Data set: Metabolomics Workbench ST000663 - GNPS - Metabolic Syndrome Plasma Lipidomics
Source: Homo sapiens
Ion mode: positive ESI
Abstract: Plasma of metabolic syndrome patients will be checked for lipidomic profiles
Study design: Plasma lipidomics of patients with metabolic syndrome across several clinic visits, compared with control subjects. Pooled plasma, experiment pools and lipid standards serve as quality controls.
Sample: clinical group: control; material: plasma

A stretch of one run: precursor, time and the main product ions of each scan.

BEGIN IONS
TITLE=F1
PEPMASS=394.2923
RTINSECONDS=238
149.0253 47
150.0253 52
151.0278 100
152.0335 26
167.0373 9
168.0374 19
195.1230 25
229.9351 27
271.9846 12
273.9439 32
281.1739 12
305.9381 8
377.3227 14
394.2885 40
END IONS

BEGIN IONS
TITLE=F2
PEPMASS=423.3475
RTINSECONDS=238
85.1029 28
99.0438 53
125.0615 93
149.0303 19
172.9753 30
214.9895 100
256.9964 36
263.2720 12
387.3266 30
405.3260 69
405.3346 31
END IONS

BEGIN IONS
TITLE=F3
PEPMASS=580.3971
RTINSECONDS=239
119.0863 45
184.0738 10
275.1985 8
358.0565 4
429.2914 10
443.2758 6
563.3697 88
580.4051 100
END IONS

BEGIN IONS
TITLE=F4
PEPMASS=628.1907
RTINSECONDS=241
207.0319 5
223.0633 23
266.9985 15
281.0508 21
285.0094 6
297.0810 8
341.0161 17
355.0688 100
371.1002 94
429.0850 16
445.1175 26
593.1521 7
611.1617 4
628.1921 46
END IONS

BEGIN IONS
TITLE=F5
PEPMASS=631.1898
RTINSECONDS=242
223.0611 27
224.0635 17
342.0161 20
355.0646 24
356.0676 67
357.0681 62
358.0631 72
371.0976 30
372.0970 60
373.0966 70
374.0978 72
447.1136 22
448.1148 20
631.1908 100
END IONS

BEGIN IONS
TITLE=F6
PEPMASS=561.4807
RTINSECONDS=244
171.1500 4
307.2532 6
419.3922 1
426.2773 2
431.3654 2
442.3177 3
463.3788 2
501.1156 2
501.3023 4
512.3239 9
525.4667 2
531.2167 2
543.4766 5
561.4815 100
END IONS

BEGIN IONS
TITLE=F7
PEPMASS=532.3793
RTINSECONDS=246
259.1444 20
261.8383 3
313.2790 31
351.3256 11
370.3274 14
411.9090 15
413.2721 4
413.2892 25
497.3920 17
515.3181 4
515.3517 17
532.3804 100
END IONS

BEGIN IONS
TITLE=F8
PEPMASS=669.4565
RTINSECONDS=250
119.0857 36
120.0905 21
219.1737 98
237.1625 46
238.1656 34
279.0918 33
281.1306 8
283.2646 11
414.2000 19
415.2007 10
416.2032 17
532.2787 18
596.3598 30
652.3638 100
END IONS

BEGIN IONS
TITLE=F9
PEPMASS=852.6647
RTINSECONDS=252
391.2799 4
413.2633 7
414.2669 4
427.3571 4
444.3810 36
461.3564 8
462.3907 100
792.3494 4
811.2844 5
END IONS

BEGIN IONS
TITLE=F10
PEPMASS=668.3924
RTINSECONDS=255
119.0844 44
131.0828 10
133.0646 16
195.1186 10
203.0587 7
237.1636 81
353.2201 23
413.1934 26
415.2172 7
514.8378 8
564.1972 8
651.3573 100
651.4157 9
668.3862 73
END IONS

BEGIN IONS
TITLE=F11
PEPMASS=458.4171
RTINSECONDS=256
88.1134 100
155.0195 5
171.1397 10
173.0395 18
174.0451 11
285.1602 17
286.1681 10
397.2765 12
397.2892 8
398.2936 41
416.3020 64
458.4185 80
END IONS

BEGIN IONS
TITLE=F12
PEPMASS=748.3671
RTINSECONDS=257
164.1089 3
203.1464 2
219.1730 27
220.1770 20
221.1808 11
222.1920 3
322.1087 3
341.0948 8
378.1905 10
486.1458 2
542.2007 13
555.4575 2
730.4741 5
748.3672 100
END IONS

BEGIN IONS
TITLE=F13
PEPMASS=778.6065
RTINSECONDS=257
129.0565 9
147.0670 10
149.0239 9
184.0797 4
241.1867 7
259.1908 12
371.3137 100
388.3409 26
391.2807 35
716.3826 4
718.4542 4
760.5023 6
778.6182 5
END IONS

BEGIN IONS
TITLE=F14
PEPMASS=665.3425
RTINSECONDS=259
119.0855 16
133.0655 12
173.1523 3
237.1632 33
243.1015 5
249.1269 7
279.1226 11
307.1155 11
402.9573 3
411.1752 12
429.1924 9
441.1864 6
656.4968 4
665.3438 100
END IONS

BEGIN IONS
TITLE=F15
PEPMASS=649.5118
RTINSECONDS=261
184.0736 45
185.0765 17
186.0762 7
562.4083 3
589.3798 2
589.4267 1
631.4991 2
647.4193 2
649.5135 100
END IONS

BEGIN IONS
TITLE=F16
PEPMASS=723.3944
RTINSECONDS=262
59.0511 2
59.0640 8
115.1104 1
117.0965 2
119.0861 1
173.1523 1
184.0694 1
231.1852 3
232.1938 2
233.1699 2
621.3925 2
663.3687 2
681.3753 2
723.3997 100
END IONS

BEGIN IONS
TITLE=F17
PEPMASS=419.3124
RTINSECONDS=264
71.0871 16
85.0991 40
149.0239 91
172.9474 13
192.8906 14
192.9396 14
250.1499 21
272.0202 16
275.1594 22
298.9444 28
299.0896 23
316.9703 35
359.0801 49
419.3108 100
END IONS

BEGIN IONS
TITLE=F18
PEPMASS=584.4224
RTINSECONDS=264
105.0735 7
160.0895 12
181.1227 6
223.1491 4
224.1506 2
286.1920 6
361.2496 3
371.2265 3
416.0061 3
491.3501 5
504.3693 13
522.1496 4
549.3954 4
584.4241 100
END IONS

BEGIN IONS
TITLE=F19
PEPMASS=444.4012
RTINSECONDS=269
102.1254 11
130.9337 11
165.0913 82
174.1554 11
203.1066 17
204.1375 9
311.3000 10
315.1888 12
358.0154 9
384.1711 10
426.3718 68
427.2882 11
427.3534 100
427.3903 17
END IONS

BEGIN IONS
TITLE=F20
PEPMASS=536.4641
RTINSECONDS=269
85.0269 1
149.0459 2
281.0508 15
326.9663 3
385.2976 7
415.0418 4
428.3639 2
476.2778 1
476.3517 1
501.3436 2
503.1116 9
519.1265 4
519.3576 3
536.4624 100
END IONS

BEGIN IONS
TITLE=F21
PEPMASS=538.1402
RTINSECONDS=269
191.0068 4
207.0307 34
209.0092 7
223.0627 100
225.0445 25
281.0502 93
297.0674 8
297.0881 4
299.0632 46
343.0147 6
503.0965 7
521.1168 31
538.1401 26
END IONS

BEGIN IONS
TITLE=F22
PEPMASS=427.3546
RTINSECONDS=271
165.0922 100
244.9097 18
323.0269 30
366.9994 43
END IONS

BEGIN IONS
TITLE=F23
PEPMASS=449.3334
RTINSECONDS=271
59.0633 100
449.3303 38
END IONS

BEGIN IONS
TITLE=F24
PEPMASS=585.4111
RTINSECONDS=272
195.0381 27
491.2657 5
525.3020 10
585.4077 100
END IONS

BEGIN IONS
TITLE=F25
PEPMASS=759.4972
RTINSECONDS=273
177.1265 13
184.0725 26
219.1735 85
281.0498 3
342.0155 6
422.1442 3
653.3547 25
673.4046 4
742.4515 15
742.4901 4
759.4956 100
END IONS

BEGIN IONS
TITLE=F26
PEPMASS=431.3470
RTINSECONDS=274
109.0998 4
110.1075 11
135.1321 6
151.0709 11
167.0671 9
203.1093 6
257.0202 9
365.1700 8
366.1659 16
371.1764 8
413.3838 3
431.3518 100
END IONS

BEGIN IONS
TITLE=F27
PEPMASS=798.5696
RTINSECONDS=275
113.1328 3
149.0232 21
167.0328 8
184.0726 12
261.1458 3
279.1577 10
391.2827 100
408.3093 4
780.5469 21
780.5921 4
798.5653 85
END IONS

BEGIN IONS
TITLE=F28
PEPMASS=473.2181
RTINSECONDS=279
147.0204 12
147.1158 4
165.0296 3
229.0029 4
305.0307 5
361.0949 12
417.1570 100
473.2186 32
END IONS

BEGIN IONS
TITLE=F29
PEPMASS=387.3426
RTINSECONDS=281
98.9744 5
153.0753 13
313.3053 9
369.3326 100
END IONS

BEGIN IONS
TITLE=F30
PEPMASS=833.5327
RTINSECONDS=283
184.0772 10
219.1752 6
379.1614 5
417.1540 19
592.2506 7
643.2608 7
648.3214 14
742.4426 13
742.4887 10
770.5137 34
771.2409 8
815.5333 8
815.5676 13
833.5339 100
END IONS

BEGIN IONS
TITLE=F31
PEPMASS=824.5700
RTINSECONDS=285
184.0723 28
621.3044 21
638.3187 5
703.3098 4
704.3008 28
720.2799 13
721.2957 7
722.3131 24
738.2894 5
764.3198 8
764.3760 6
782.3137 4
806.5643 96
824.5719 100
END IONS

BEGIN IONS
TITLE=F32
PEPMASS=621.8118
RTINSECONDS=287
215.1417 7
223.0512 28
241.0623 4
271.2052 15
279.1136 22
297.1233 3
335.1764 19
397.0566 9
433.1505 10
453.1198 34
509.1823 100
565.2446 58
END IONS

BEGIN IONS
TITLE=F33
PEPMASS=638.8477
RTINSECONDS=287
215.1425 7
223.0512 20
271.2051 17
279.1141 22
297.1241 4
335.1762 25
397.0587 9
433.1511 5
453.1204 35
509.1814 89
565.2432 63
621.3043 100
622.3420 6
622.9387 7
END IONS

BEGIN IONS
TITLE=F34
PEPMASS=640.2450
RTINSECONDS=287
223.0509 6
279.1128 4
280.1166 4
336.1795 5
453.1179 4
454.1251 8
455.1258 5
509.1815 8
510.1847 28
511.1877 21
566.2458 18
567.2493 17
622.3080 64
623.3120 100
END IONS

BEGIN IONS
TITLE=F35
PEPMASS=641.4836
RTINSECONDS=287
455.1247 4
511.1871 12
512.1910 17
567.2486 5
568.2520 16
623.3112 7
624.3149 100
END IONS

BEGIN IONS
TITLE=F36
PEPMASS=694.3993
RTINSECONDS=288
74.0984 16
184.0712 4
509.1870 2
565.2430 1
579.5076 3
579.5342 14
621.2978 11
621.3168 3
627.3190 1
692.1661 3
694.3959 100
END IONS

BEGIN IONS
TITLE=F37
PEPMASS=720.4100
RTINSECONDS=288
83.0895 2
100.1117 18
125.0010 2
184.0714 35
185.0751 4
385.0899 3
464.3398 3
510.1900 5
621.3051 16
621.3206 3
660.2393 3
678.2753 3
702.5493 5
720.4081 100
END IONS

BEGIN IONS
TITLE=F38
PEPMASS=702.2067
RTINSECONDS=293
223.0631 15
266.9996 8
281.0495 16
297.0833 13
341.0164 32
355.0680 74
359.0253 5
371.1006 57
429.0880 55
445.1163 49
503.1025 7
519.1332 6
667.1724 14
702.2101 100
END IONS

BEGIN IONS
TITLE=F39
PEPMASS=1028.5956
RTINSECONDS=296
509.1829 4
565.2453 8
621.3062 100
638.3325 31
1028.6074 12
END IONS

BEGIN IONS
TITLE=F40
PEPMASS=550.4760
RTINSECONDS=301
88.1139 85
165.0930 6
256.9682 7
317.1009 9
318.1171 11
335.1146 9
396.4152 10
429.9325 10
471.2416 8
489.2567 8
490.2563 45
507.2657 11
508.2681 28
550.4818 100
END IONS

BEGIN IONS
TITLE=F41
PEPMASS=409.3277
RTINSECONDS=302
71.0870 7
149.0237 100
149.9136 4
150.0267 45
167.0345 11
168.0397 6
217.0582 4
280.1661 11
392.2816 32
392.3026 12
409.3243 17
END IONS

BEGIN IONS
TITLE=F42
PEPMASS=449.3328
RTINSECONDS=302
59.0625 100
166.1000 14
167.0996 4
241.0531 8
386.3632 5
449.3323 88
END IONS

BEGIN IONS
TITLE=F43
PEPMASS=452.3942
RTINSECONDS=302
59.0607 10
149.0198 31
239.1560 59
271.9380 52
392.1717 100
END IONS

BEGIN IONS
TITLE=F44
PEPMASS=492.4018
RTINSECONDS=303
102.1290 100
251.0420 40
307.1102 39
363.1707 66
419.2277 59
475.2870 26
475.3088 7
END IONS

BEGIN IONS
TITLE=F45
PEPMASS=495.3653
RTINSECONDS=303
59.0620 8
125.0590 10
153.0555 15
169.0486 15
374.9385 5
413.2642 43
419.3476 100
495.3668 96
END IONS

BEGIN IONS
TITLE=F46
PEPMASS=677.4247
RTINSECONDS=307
124.9980 4
184.0724 100
185.0751 24
186.0768 6
END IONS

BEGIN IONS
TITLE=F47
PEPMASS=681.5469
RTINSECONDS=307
468.4638 1
474.4636 2
492.4726 3
497.4774 2
498.4787 15
561.3488 3
621.3738 2
622.4684 36
639.3116 3
681.5452 100
END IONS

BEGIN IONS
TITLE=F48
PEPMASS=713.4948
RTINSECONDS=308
86.0982 1
162.9545 4
184.0731 13
416.1750 3
416.1966 1
444.2070 2
444.2216 10
475.2590 7
503.2904 12
520.4244 1
654.3954 3
654.4215 28
713.4962 100
END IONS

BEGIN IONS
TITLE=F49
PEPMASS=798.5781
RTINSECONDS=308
149.0224 22
167.0321 8
184.0733 23
261.1427 5
279.1573 11
391.2828 100
496.3103 8
518.3364 4
780.5486 47
780.5898 5
END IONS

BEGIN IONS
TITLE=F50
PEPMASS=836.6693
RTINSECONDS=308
165.0907 91
184.0761 6
428.3840 8
429.3701 100
446.3909 22
493.4730 11
494.4837 14
714.4809 5
774.5014 6
776.4774 35
776.5164 14
778.5468 8
818.5886 30
836.6724 36
END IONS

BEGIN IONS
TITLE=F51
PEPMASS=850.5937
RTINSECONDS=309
184.0714 26
230.2474 7
697.5123 13
792.5342 3
832.5333 4
832.5737 62
850.5859 100
END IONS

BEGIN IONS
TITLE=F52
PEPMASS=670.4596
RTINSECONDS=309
115.0594 4
119.0856 31
239.2347 22
385.2880 48
385.3146 17
501.3470 8
501.3648 8
519.3616 85
653.4297 100
653.4767 14
670.4568 27
END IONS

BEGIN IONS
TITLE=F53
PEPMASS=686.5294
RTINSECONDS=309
184.0724 62
355.0746 15
391.2874 9
474.4526 8
474.4700 8
492.4582 15
514.4372 11
514.4631 24
561.0800 8
638.4465 65
675.5151 14
675.5455 85
675.5737 6
686.5223 100
END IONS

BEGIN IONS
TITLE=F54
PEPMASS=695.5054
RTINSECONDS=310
280.2617 38
346.0053 27
474.4672 100
475.4706 67
492.4707 73
493.4836 58
580.5272 31
580.5468 47
608.4600 19
625.4095 37
654.4127 32
655.4161 33
665.4814 97
665.9674 29
END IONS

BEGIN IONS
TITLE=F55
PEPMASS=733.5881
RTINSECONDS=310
184.0720 48
414.2974 3
675.5406 100
733.5828 55
END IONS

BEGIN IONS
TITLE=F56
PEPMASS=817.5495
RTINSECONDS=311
163.1117 6
219.1737 12
470.2256 4
503.2850 2
526.2804 2
576.2680 19
632.3306 29
688.3916 56
713.4803 2
744.4533 19
757.5273 4
800.5139 7
817.5382 100
END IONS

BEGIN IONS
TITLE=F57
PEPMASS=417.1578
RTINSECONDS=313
147.1154 8
162.9459 5
184.0767 5
215.1381 3
228.9975 5
240.0279 3
279.1177 5
335.1787 11
348.2395 10
357.2494 29
357.7452 11
361.0973 8
386.7650 8
417.1560 100
END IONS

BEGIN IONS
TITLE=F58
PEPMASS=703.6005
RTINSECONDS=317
184.0736 100
185.0765 32
186.0773 15
685.5479 4
END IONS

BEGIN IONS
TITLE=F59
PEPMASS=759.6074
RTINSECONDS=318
184.0733 26
701.5539 100
END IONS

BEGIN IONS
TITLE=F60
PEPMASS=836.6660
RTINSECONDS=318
165.0909 87
179.1061 3
184.0711 24
205.1214 4
428.3648 3
429.3719 100
446.3683 6
446.3958 17
576.5056 14
776.4593 4
776.4839 15
778.5309 86
818.6005 8
836.6654 67
END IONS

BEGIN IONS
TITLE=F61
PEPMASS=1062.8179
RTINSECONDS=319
184.0724 13
540.4568 4
540.4831 4
599.5099 2
664.4588 5
664.4832 5
701.5506 73
723.5374 58
804.0654 7
1062.8118 100
END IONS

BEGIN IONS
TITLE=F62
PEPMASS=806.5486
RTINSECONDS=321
184.0727 25
222.0893 1
550.3362 3
606.4056 1
621.4374 2
621.5360 2
660.4575 4
661.4612 38
690.4547 2
693.4470 2
706.4572 2
724.5422 1
760.5421 2
806.5497 100
END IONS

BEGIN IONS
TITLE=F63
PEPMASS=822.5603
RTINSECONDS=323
184.0720 14
586.3167 1
604.3260 1
639.4922 1
724.5460 1
763.4841 1
819.9198 1
822.5532 100
END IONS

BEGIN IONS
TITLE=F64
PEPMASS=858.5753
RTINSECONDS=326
59.0630 2
184.0719 14
185.0714 4
262.0421 7
393.2949 3
493.4121 4
798.4468 3
800.5188 10
800.5818 3
827.4750 5
836.4633 3
840.6155 5
841.5242 5
858.5707 100
END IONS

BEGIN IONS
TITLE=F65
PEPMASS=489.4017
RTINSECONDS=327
59.0630 24
59.0850 3
431.3493 19
489.4044 100
END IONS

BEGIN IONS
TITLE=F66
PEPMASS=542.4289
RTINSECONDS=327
86.0717 3
111.0927 3
114.0667 28
165.0926 4
495.2937 2
507.3091 7
507.3433 14
542.4261 100
END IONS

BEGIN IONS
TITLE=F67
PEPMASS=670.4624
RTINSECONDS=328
119.0857 27
519.3644 5
653.4331 100
670.4622 32
END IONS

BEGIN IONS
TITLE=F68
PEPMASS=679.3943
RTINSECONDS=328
59.0617 19
184.0679 9
184.0748 32
679.3985 100
END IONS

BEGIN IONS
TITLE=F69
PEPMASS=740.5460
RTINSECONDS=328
88.1150 10
184.0734 31
219.1723 1
488.4639 17
528.4476 2
528.4703 25
599.4806 9
653.4302 14
710.0411 7
711.5104 2
711.5330 19
712.5497 5
740.5350 100
END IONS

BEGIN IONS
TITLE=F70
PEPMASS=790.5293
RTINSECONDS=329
184.0742 17
327.0746 4
339.2823 7
429.3725 4
431.3470 9
445.2114 8
504.2922 9
728.5099 6
732.5533 4
737.5007 9
755.4927 4
780.5630 14
782.5593 5
790.5215 100
END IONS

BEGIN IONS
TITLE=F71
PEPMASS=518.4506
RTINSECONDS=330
88.1134 54
167.0650 3
367.1802 3
399.2721 20
431.3475 16
518.4524 100
END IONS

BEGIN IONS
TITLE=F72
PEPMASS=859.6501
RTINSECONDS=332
184.0721 9
413.2622 74
469.3625 14
623.4955 5
799.5199 5
859.6499 100
END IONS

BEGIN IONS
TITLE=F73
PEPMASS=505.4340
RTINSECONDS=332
59.0631 100
165.0933 8
166.0923 6
167.0663 6
283.0462 9
392.2290 30
414.2457 13
428.3577 30
429.3748 13
445.3784 17
463.3813 3
488.4168 14
END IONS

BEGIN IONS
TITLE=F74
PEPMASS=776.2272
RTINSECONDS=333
184.0727 5
223.0630 7
266.9984 5
281.0485 16
297.0804 8
341.0162 16
355.0681 46
371.0989 49
429.0859 24
445.1158 26
503.1040 16
519.1325 7
741.1895 16
776.2256 100
END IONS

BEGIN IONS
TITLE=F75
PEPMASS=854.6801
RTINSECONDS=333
149.0230 19
167.0347 6
184.0726 7
261.1487 5
279.1573 9
391.2818 100
408.3059 4
429.3694 31
810.4890 4
854.6703 5
END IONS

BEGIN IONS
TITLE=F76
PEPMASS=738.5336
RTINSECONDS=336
184.0733 16
549.4678 1
554.4850 1
555.4813 1
555.5057 1
595.4839 2
597.4863 21
679.4678 1
679.4935 1
703.5191 2
730.5394 1
736.1594 1
738.5365 100
END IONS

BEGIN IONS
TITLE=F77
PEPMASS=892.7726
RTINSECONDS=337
165.0895 8
327.2892 3
328.2903 4
429.3714 13
613.5139 17
614.5193 33
615.5203 100
805.5529 8
875.5495 23
END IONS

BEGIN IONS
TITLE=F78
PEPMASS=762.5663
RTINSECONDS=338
184.0728 100
310.3109 7
337.2684 6
621.4837 88
704.5020 4
745.5564 5
END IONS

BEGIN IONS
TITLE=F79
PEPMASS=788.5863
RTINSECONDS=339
184.0720 15
730.5304 100
END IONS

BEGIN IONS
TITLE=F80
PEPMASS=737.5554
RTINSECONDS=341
184.0738 4
554.4828 15
575.5516 1
596.4726 5
596.4906 1
676.3005 1
678.4784 22
678.5350 1
737.5460 100
END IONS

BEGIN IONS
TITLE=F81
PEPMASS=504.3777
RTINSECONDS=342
138.1271 29
156.1372 27
180.0749 24
220.1069 24
220.1234 16
238.1186 76
238.1314 33
325.2951 13
325.3102 100
422.4017 7
445.3517 15
END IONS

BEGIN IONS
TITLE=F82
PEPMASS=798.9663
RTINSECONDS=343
149.0236 28
167.0322 4
184.0739 64
279.1567 10
391.2852 100
408.3182 8
483.3578 10
507.3479 5
507.3830 5
613.5023 4
613.5218 20
615.4899 8
738.5388 21
745.5879 17
END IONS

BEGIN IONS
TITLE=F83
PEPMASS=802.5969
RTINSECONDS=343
203.1424 4
219.1737 100
220.1771 64
729.4611 6
785.5236 35
END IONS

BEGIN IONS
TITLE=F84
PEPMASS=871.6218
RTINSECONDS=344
88.0785 9
88.1143 31
184.0722 100
502.3243 10
577.4977 8
577.5232 6
611.5240 9
756.5486 33
770.5610 10
811.5079 7
854.5540 10
END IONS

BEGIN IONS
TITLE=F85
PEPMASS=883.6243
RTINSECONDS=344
83.0861 2
100.1131 6
184.0744 4
447.1611 5
664.3058 4
782.5327 3
782.6057 2
823.4985 6
883.6232 100
END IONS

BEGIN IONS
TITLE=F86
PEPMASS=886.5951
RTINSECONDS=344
102.1244 2
102.1337 1
103.0313 1
103.0876 11
103.1302 1
219.1727 1
264.2676 1
544.5014 5
606.2863 2
701.5906 8
827.5109 2
828.5648 2
883.4827 3
886.6047 100
END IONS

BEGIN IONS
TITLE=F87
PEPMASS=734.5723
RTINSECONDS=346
184.0723 85
252.2616 5
264.2661 6
265.2451 4
356.9796 5
536.4929 11
554.5060 65
572.5206 100
609.2524 5
627.2427 4
663.4756 5
END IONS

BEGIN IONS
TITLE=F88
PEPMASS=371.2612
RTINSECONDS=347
86.0975 2
118.9185 5
133.1591 2
162.9473 35
180.9577 12
222.0215 7
239.1461 5
264.2652 29
362.2575 50
371.2633 100
END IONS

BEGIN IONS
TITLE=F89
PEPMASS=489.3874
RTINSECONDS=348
85.1017 9
165.0923 13
177.0879 10
177.1092 10
215.1402 5
429.3650 32
429.3781 36
489.3884 100
END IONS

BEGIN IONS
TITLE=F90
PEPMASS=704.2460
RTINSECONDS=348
125.0000 5
184.0729 100
685.5568 3
END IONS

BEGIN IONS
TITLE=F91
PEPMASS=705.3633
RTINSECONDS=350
125.0002 5
184.0737 100
185.0761 21
END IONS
